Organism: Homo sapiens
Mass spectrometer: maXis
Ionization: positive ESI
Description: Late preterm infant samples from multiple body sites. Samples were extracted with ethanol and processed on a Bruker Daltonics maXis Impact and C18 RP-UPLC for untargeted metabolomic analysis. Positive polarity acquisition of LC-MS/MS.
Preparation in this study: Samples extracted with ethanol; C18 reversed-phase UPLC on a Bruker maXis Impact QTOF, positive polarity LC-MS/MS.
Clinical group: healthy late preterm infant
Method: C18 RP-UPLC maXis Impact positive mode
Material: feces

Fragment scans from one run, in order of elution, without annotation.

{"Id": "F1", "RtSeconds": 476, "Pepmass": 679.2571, "peak_mz": [337.1086,338.1128,365.1403,366.1443,367.1434,367.1983,677.4885], "height": [0.47,0.12,1.00,0.24,0.03,0.03,0.61]}

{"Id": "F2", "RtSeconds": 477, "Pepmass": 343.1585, "peak_mz": [91.0539,105.0342,106.0366,149.0615,163.0768,164.0805,167.0272,179.0047,197.0136], "height": [0.03,0.75,0.06,0.04,1.00,0.11,0.03,0.03,0.02]}

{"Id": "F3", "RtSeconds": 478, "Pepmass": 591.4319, "peak_mz": [411.3668,412.3699,413.3735,429.3780,589.4333], "height": [1.00,0.32,0.04,0.04,0.25]}

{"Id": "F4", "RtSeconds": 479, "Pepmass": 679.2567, "peak_mz": [337.1080,338.1133,365.1395,366.1435,367.1429,677.4884], "height": [0.50,0.09,1.00,0.25,0.04,0.52]}

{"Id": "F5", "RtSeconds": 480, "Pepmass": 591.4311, "peak_mz": [411.3671,412.3705,413.3739,429.3774,589.4352], "height": [1.00,0.29,0.04,0.04,0.21]}

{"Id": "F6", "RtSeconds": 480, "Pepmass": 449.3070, "peak_mz": [133.0873,177.1111,182.9518,184.9525,186.9478,251.1289,447.3123,447.3487,449.3082], "height": [0.03,0.02,0.02,0.04,0.03,0.02,0.04,0.11,1.00]}

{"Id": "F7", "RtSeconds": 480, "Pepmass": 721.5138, "peak_mz": [89.0604,105.0356,133.0881,184.0763,337.1102,363.1738,363.2669,365.1425,376.2823,376.7841,405.3151,718.4892,719.4393,719.5160,721.5148], "height": [0.02,0.01,0.02,0.05,0.02,0.02,0.03,0.04,0.01,0.02,0.01,0.03,0.03,0.03,1.00]}

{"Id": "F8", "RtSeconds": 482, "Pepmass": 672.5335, "peak_mz": [87.0474,89.0607,133.0873,163.0808,177.1130,221.1387,329.3040,365.1426,655.4996,669.4605,670.4421,672.5317], "height": [0.17,0.44,1.00,0.31,0.28,0.17,0.16,0.44,0.29,0.28,0.16,0.37]}

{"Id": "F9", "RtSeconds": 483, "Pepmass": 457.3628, "peak_mz": [105.0348,107.0879,109.1017,119.0852,121.1017,133.1009,135.1180,161.1302,173.1366,175.1497,187.1496,189.1663,193.1613,215.1453,259.2084,369.3152,403.3402,417.2823,419.3420,421.3515,422.3563,423.3514,437.3464,438.3461,439.3588,440.3646,455.3562], "height": [0.03,0.02,0.04,0.02,0.03,0.04,0.03,0.02,0.02,0.02,0.04,0.03,0.03,0.05,0.02,0.02,0.05,0.07,0.03,0.38,0.11,0.02,0.17,0.05,0.09,0.05,1.00]}

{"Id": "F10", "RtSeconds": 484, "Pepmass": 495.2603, "peak_mz": [89.0627,133.0875,184.0778,251.0497,307.1159,363.1721,364.1817,383.1469,395.3001,419.2404,439.2005,440.2025,441.2198,492.3125,493.3338,495.2630], "height": [0.04,0.06,0.07,0.05,0.06,0.09,0.06,0.06,0.03,0.04,0.23,0.06,0.07,0.03,1.00,0.63]}

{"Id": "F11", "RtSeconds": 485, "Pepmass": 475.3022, "peak_mz": [113.0236,139.0025,147.1182,148.1217,157.0137,185.0076,203.0205,251.0493,252.0526,269.0590,307.1132,308.1155,337.1110,339.2274,363.1765,364.1790,419.2411,420.2488,427.3260,429.3295,437.3573,472.3736,473.3403], "height": [0.03,0.02,0.03,0.03,0.04,0.03,0.03,0.82,0.13,0.03,1.00,0.29,0.04,0.04,0.89,0.19,0.14,0.04,0.04,0.02,0.03,0.07,0.06]}

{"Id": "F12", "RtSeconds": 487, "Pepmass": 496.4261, "peak_mz": [85.1035,89.0621,95.0853,125.0960,133.0874,163.1133,184.0756,309.1367,365.1969,366.2025,385.1516,393.1901,439.1913,441.2181,442.2184,493.3321,494.3330,494.5703], "height": [0.13,0.31,0.12,0.12,0.50,0.12,0.12,0.12,0.56,0.17,0.19,0.11,0.12,0.50,0.12,0.44,0.36,1.00]}

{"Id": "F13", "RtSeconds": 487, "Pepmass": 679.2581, "peak_mz": [337.1075,337.2094,338.1114,365.1389,366.1436,367.1483,514.4167,677.4758], "height": [0.45,0.02,0.07,1.00,0.25,0.03,0.03,0.03]}

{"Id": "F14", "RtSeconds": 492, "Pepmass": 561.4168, "peak_mz": [99.0804,261.1494,337.1056,558.3508,559.4241,561.4125], "height": [0.05,0.06,0.04,0.08,1.00,0.10]}

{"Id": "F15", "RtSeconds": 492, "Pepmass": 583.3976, "peak_mz": [152.9959,162.9794,180.9904,181.9953,199.0017,216.9875,219.0092,235.0031,236.0070,244.9864,245.9908,262.9980,263.9998,264.9973,267.1581,291.0695,319.0604,337.1123,338.1104,394.1369,580.3578,581.3983,583.3983], "height": [0.06,0.11,0.20,0.04,0.10,0.05,0.04,0.16,0.04,0.10,0.05,0.53,0.22,0.07,0.11,0.04,0.07,0.07,0.04,0.04,0.08,0.07,1.00]}

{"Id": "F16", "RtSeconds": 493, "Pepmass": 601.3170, "peak_mz": [159.0198,177.0306,179.0700,197.0804,215.0471,259.0365,309.2838,315.0994,316.1033,365.1390,369.1128,371.1280,443.1860,445.1977,471.1814,472.1846,489.1918,499.2467,500.2525,501.2606,502.2663,527.2428,528.2476,545.2524,546.2550,599.4177,599.4478,601.3163], "height": [0.01,0.03,0.10,0.01,0.01,0.15,0.02,0.37,0.05,0.02,0.01,0.01,0.03,0.01,0.09,0.02,0.01,0.11,0.03,0.05,0.01,0.15,0.05,0.16,0.04,0.02,0.02,1.00]}

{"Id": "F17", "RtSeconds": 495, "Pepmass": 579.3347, "peak_mz": [152.9960,162.9809,180.9914,181.9953,188.9963,191.0115,199.0018,216.9920,219.0073,235.0024,236.0059,237.0549,244.9870,262.9977,264.0011,275.0692,281.0075,291.0662,293.1181,319.0603,320.0633,337.0713,347.1301,375.1236,393.1365,449.1979], "height": [0.07,0.07,0.49,0.03,0.03,0.03,0.09,0.07,0.10,0.33,0.03,0.08,0.17,1.00,0.07,0.02,0.05,0.04,0.04,0.13,0.02,0.03,0.02,0.05,0.05,0.06]}

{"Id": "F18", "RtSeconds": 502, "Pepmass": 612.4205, "peak_mz": [99.0082,117.0926,175.1338,177.1151,180.9914,186.1293,259.0358,269.1350,283.2656,315.1000,317.1735,327.1737,389.2532,417.2446,505.3349,609.3477,609.4055,610.3383,610.3713,610.4083,612.4185], "height": [0.02,0.03,0.04,0.01,0.03,0.01,0.01,0.01,0.03,0.02,0.03,0.03,0.02,0.01,0.03,0.07,0.04,0.02,0.02,0.03,1.00]}

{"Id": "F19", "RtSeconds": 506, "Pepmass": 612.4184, "peak_mz": [133.1020,233.1769,267.1548,317.1737,327.1705,337.1056,609.3427,609.4132,610.3486,612.4182], "height": [0.03,0.03,0.03,0.04,0.06,0.03,0.17,0.06,0.07,1.00]}

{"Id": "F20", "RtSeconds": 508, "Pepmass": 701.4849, "peak_mz": [184.0736,309.2797,310.2867,311.2883,365.1348,698.4757,699.4664,699.5064,701.4844], "height": [0.09,0.02,0.03,0.01,0.04,0.02,0.01,0.01,1.00]}

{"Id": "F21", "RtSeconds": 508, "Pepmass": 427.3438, "peak_mz": [120.0817,166.0885,175.1184,425.3317,427.3420], "height": [0.14,0.05,0.04,0.04,1.00]}

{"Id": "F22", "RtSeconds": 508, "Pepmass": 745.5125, "peak_mz": [184.0738,309.2837,310.2838,337.1035,742.5641,743.4557,743.5247,745.5105], "height": [0.24,0.04,0.04,0.05,0.04,0.04,0.06,1.00]}

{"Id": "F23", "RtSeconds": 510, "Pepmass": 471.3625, "peak_mz": [107.0849,109.1001,133.1027,161.1337,162.9786,247.1702,455.3533,469.3413,471.3667], "height": [0.06,0.06,0.08,0.09,0.05,0.05,0.05,0.13,1.00]}

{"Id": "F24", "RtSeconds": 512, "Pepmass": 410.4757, "peak_mz": [109.0997,121.1010,339.2253,340.2250,357.2303,410.4761], "height": [0.04,0.04,0.20,0.06,0.07,1.00]}

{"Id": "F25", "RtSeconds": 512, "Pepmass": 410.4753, "peak_mz": [257.0475,339.2265,357.2370,410.4742], "height": [0.04,0.10,0.04,1.00]}

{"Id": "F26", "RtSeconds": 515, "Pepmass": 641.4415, "peak_mz": [117.0909,157.1217,175.1344,255.1605,297.2849,325.1992,337.1070,389.2506,445.2774,447.2993,505.3416,563.3772,621.4237,638.4301,639.3284,639.3912,639.4317,641.4398], "height": [0.02,0.02,0.03,0.01,0.02,0.05,0.05,0.02,0.01,0.02,0.02,0.02,0.01,0.02,0.02,0.01,0.03,1.00]}

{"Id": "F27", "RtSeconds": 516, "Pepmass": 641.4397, "peak_mz": [117.0904,157.1225,175.1341,186.1242,233.1770,291.2165,313.1956,325.2009,331.2098,337.1049,338.1168,371.2415,389.2544,447.2953,505.3412,563.3766,621.4216,638.4246,638.9280,639.4059,641.4395], "height": [0.02,0.01,0.03,0.01,0.02,0.01,0.02,0.05,0.02,0.03,0.01,0.01,0.02,0.02,0.01,0.03,0.01,0.02,0.01,0.02,1.00]}

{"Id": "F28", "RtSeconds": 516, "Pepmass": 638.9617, "peak_mz": [81.0304,99.0822,101.0940,117.0918,140.0688,157.1067,175.1342,186.1240,233.1759,264.2708,313.2018,325.2022,337.1052,389.2529,447.2954,505.3359,563.3769,621.4230,635.4842,636.4414,636.4849,637.3629,637.4012], "height": [0.33,0.25,0.27,0.77,0.25,0.41,0.55,0.25,0.62,0.25,0.36,0.56,1.00,0.51,0.82,0.53,0.33,0.46,0.32,0.28,0.25,0.26,0.45]}

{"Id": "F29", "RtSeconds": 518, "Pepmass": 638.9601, "peak_mz": [117.0916,157.1023,175.1344,234.1793,244.1797,264.2706,282.2874,313.2028,325.2025,337.1051,389.2594,447.2977,505.3369,563.3815,564.3871,635.4091,635.4484,636.4276,637.4453], "height": [1.00,0.39,0.55,0.28,0.30,0.41,0.27,0.63,1.00,0.80,0.32,0.38,0.97,0.36,0.28,0.91,0.51,0.44,0.42]}

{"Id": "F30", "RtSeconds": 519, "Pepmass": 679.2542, "peak_mz": [337.1070,338.1117,339.1139,365.1378,366.1415,367.1420,677.3978,677.4614], "height": [0.43,0.09,0.02,1.00,0.24,0.03,0.02,0.02]}

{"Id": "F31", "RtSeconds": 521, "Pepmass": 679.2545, "peak_mz": [337.1064,338.1092,365.1376,366.1412,367.1436,677.4476], "height": [0.44,0.09,1.00,0.24,0.03,0.04]}

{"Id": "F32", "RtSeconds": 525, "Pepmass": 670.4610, "peak_mz": [99.0814,111.0810,117.0917,175.1306,264.2689,282.2857,283.2665,300.2943,325.2006,337.1047,390.2526,447.2889,505.3369,650.6485,667.4245,667.4568,667.5198,668.5229,670.4626], "height": [0.02,0.02,0.05,0.02,0.02,0.02,0.02,0.03,0.02,0.03,0.03,0.03,0.04,0.05,0.03,0.04,0.04,0.03,1.00]}

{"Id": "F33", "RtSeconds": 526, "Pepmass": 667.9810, "peak_mz": [81.0329,117.0916,157.1013,186.1270,264.2712,282.2787,283.2691,300.2886,309.2791,313.1984,325.2024,337.1022,365.1346,389.2599,447.2962,505.3398,563.3718,621.4248,631.1688,650.6490,651.6537,664.4672,665.4365], "height": [0.27,0.92,0.43,0.32,0.40,0.32,0.40,0.47,0.36,0.35,0.29,0.60,0.54,0.68,0.45,1.00,0.28,0.31,0.29,0.49,0.42,0.46,0.54]}

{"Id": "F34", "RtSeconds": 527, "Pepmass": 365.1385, "peak_mz": [95.0859,105.0688,107.0888,109.1006,119.0874,131.0862,133.1019,145.1023,149.0227,159.1186,161.1359,173.1344,243.1002,365.1393], "height": [0.07,0.04,0.05,0.04,0.04,0.03,0.08,0.10,0.06,0.11,0.08,0.04,0.10,1.00]}

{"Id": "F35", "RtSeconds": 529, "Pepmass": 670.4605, "peak_mz": [117.0909,149.0608,157.1038,175.1352,186.1279,233.1788,278.9908,300.2920,313.2043,331.2129,365.1416,371.2408,389.2521,407.2087,447.2952,448.3037,505.3396,506.3468,561.3594,563.3800,621.4227,631.1697,632.1760,633.1673,650.6544,667.5088,668.5131,670.4607], "height": [0.03,0.01,0.02,0.02,0.01,0.01,0.01,0.01,0.02,0.02,0.01,0.01,0.03,0.02,0.03,0.01,0.03,0.01,0.01,0.03,0.02,0.04,0.03,0.01,0.01,0.01,0.01,1.00]}

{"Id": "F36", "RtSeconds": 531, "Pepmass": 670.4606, "peak_mz": [117.0923,121.1013,157.1031,157.1239,186.1221,233.1760,255.1614,282.2816,300.2889,318.3023,331.2115,337.1067,365.1378,371.2389,389.2524,407.2054,447.2968,505.3339,563.3741,621.4236,631.1667,632.1672,633.1673,649.1885,650.6445,667.4824,668.4189,670.4612], "height": [0.03,0.01,0.01,0.02,0.01,0.02,0.01,0.01,0.01,0.01,0.01,0.01,0.01,0.01,0.03,0.02,0.03,0.03,0.02,0.02,0.04,0.04,0.01,0.01,0.02,0.01,0.01,1.00]}

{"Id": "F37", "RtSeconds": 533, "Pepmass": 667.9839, "peak_mz": [115.0753,117.0910,157.1048,215.0190,233.1790,264.2727,283.2627,284.2658,300.2950,309.2804,313.1992,337.1186,389.2516,447.2909,459.3296,505.3414,563.3853,631.1652,632.1724,633.1743,639.2007,649.1853,650.1725,650.6572,664.4737,665.4329,665.4917], "height": [0.34,0.29,0.13,0.13,0.15,0.26,0.18,0.13,0.15,0.27,0.19,0.13,0.14,0.26,0.15,0.25,0.18,1.00,0.53,0.15,0.13,0.14,0.14,0.37,0.16,0.25,0.69]}

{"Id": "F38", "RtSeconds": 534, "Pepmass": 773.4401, "peak_mz": [125.0022,184.0732,185.0754,337.1073,338.1115,459.3242,460.2816,460.3279,461.3298], "height": [0.02,0.55,0.04,0.37,0.08,1.00,0.03,0.37,0.03]}

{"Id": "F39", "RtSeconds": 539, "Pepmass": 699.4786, "peak_mz": [99.0842,117.0893,118.0970,175.1331,184.0739,186.1220,215.1458,233.1754,255.1583,313.2000,331.2100,371.2247,389.2511,447.2896,505.3347,506.3339,563.3846,621.4252,679.4572,697.4576,699.4783], "height": [0.01,0.06,0.01,0.03,0.01,0.01,0.01,0.02,0.01,0.02,0.02,0.01,0.03,0.03,0.02,0.01,0.01,0.02,0.02,0.01,1.00]}

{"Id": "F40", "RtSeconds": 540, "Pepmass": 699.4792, "peak_mz": [99.0825,117.0916,157.1061,175.1346,186.1236,193.1212,233.1770,244.1695,313.1996,331.2101,389.2513,390.2615,429.2822,447.2946,448.3020,505.3405,506.3474,545.3858,563.3724,621.4191,622.4240,679.4634,680.6488,696.4608,697.4299,697.4889,697.9606,699.4789], "height": [0.01,0.05,0.02,0.04,0.01,0.01,0.02,0.01,0.01,0.01,0.03,0.01,0.01,0.03,0.01,0.03,0.01,0.01,0.03,0.02,0.01,0.02,0.01,0.01,0.01,0.01,0.01,1.00]}

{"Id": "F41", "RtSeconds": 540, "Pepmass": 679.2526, "peak_mz": [99.0809,108.0856,117.0903,157.1228,175.1332,233.1744,337.1048,338.1092,365.1368,366.1402,367.1424,641.1904,677.4634], "height": [0.03,0.04,0.05,0.02,0.05,0.02,0.54,0.07,1.00,0.24,0.02,0.05,0.02]}

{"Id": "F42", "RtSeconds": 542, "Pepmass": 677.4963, "peak_mz": [99.0796,108.0862,115.0751,117.0906,137.1062,157.1230,175.1329,337.1058,338.1104,365.1367,366.1402,367.1435,641.1955], "height": [0.02,0.07,0.04,0.07,0.03,0.03,0.05,0.52,0.08,1.00,0.18,0.03,0.02]}

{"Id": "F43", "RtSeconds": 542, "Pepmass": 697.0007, "peak_mz": [97.0695,99.0805,115.0751,117.0915,157.1046,175.1331,176.1388,186.1257,233.1754,313.1997,331.2144,337.1055,371.2444,387.2347,389.2519,390.2487,429.2775,447.2954,448.2928,505.3336,506.3402,563.3768,621.4155,622.4299,679.4567,680.4594,693.4216,695.4830], "height": [0.13,0.15,0.24,0.80,0.27,0.79,0.15,0.32,0.29,0.35,0.43,0.19,0.29,0.18,0.65,0.15,0.13,1.00,0.16,0.57,0.21,0.62,0.26,0.13,0.21,0.28,0.18,0.25]}

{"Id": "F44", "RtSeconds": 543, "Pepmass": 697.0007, "peak_mz": [81.0325,115.0767,117.0898,118.0975,157.1044,175.1338,186.1236,215.1465,233.1755,244.1671,311.1877,313.2020,331.2055,371.2430,372.2430,389.2516,447.2926,505.3342,506.3311,563.3760,564.3898,621.4189,679.4569,693.4666,694.4731,694.6088,695.4706], "height": [0.20,0.51,0.83,0.26,0.47,0.67,0.45,0.22,0.65,0.20,0.17,0.43,0.56,0.28,0.19,0.72,1.00,1.00,0.22,0.69,0.28,0.52,0.67,0.24,0.30,0.18,0.34]}

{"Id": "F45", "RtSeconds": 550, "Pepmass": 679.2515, "peak_mz": [337.1052,338.1077,365.1368,366.1398,367.1426,641.1905,677.4651], "height": [0.46,0.12,1.00,0.19,0.03,0.03,0.02]}

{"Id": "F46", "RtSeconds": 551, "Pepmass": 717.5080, "peak_mz": [87.0453,108.0847,115.0748,117.0915,157.1040,157.1219,175.1340,184.0475,184.0733,186.1237,197.1157,233.1741,313.2017,331.2108,371.2409,389.2514,390.2516,447.2968,448.2950,505.3347,506.3336,563.3747,564.3809,619.3974,621.4164,679.4586,680.4658,715.4418], "height": [0.07,0.14,0.17,0.61,0.15,0.10,0.37,0.08,1.00,0.08,0.06,0.21,0.15,0.11,0.08,0.47,0.07,0.42,0.13,0.23,0.08,0.26,0.11,0.06,0.24,0.26,0.08,0.06]}

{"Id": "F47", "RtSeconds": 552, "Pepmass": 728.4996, "peak_mz": [99.0804,117.0904,157.1043,175.1336,184.0741,186.1244,233.1727,255.1572,313.2000,331.2086,371.2419,389.2501,429.2823,447.2945,448.2894,505.3372,506.3377,563.3755,621.4201,622.4254,679.4598,680.4645,724.9630,725.4684,725.5306,725.9754,726.5056,728.4990], "height": [0.01,0.04,0.01,0.03,0.04,0.02,0.02,0.01,0.01,0.01,0.01,0.04,0.01,0.04,0.01,0.03,0.01,0.03,0.03,0.01,0.03,0.01,0.02,0.02,0.01,0.01,0.01,1.00]}

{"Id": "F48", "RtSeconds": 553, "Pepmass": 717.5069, "peak_mz": [99.0781,108.0859,115.0753,117.0903,137.1087,157.1046,157.1210,175.1323,184.0735,186.1243,233.1754,313.1984,331.2108,389.2501,390.2557,447.2937,448.2987,503.3195,505.3362,506.3413,561.3571,563.3779,564.3843,619.4026,621.4161,622.4166,679.4610,680.4600], "height": [0.18,0.13,0.32,0.94,0.14,0.38,0.29,0.60,1.00,0.25,0.41,0.26,0.26,0.59,0.20,0.86,0.28,0.13,0.71,0.23,0.20,0.61,0.19,0.13,0.47,0.13,0.28,0.15]}

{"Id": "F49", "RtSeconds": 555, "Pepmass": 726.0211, "peak_mz": [99.0805,108.0855,115.0742,117.0910,157.1032,157.1237,175.1340,184.0736,186.1253,233.1776,255.1570,331.2076,337.1068,338.1046,371.2403,389.2534,390.2551,447.2970,448.2995,505.3332,563.3785,621.4186,622.4261,679.4680,723.3906,723.4846,724.3868,724.4658], "height": [0.17,0.17,0.46,0.90,0.30,0.41,0.63,0.23,0.31,0.47,0.18,0.40,0.67,0.20,0.18,0.69,0.21,1.00,0.29,0.58,0.68,0.55,0.16,0.37,0.29,0.22,0.16,0.36]}

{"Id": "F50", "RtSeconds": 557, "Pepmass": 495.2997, "peak_mz": [184.0699,493.3861,495.3004], "height": [0.01,0.01,1.00]}

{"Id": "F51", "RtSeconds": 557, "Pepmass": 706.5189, "peak_mz": [87.0450,99.0823,108.0860,115.0749,117.0908,137.1091,157.1255,166.1288,175.1325,184.0736,233.0770,251.0182,297.0192,315.0343,337.1078,365.0502,365.1371,366.1387,367.2636,495.2962,577.2468,651.3300,652.3558,653.3490,702.9478,703.4665,703.5234,704.5184], "height": [0.04,0.06,0.06,0.08,0.11,0.07,0.05,0.05,0.09,0.31,0.04,0.02,0.04,0.04,0.07,0.02,1.00,0.14,0.02,0.06,0.02,0.05,0.02,0.03,0.03,0.05,0.03,0.04]}
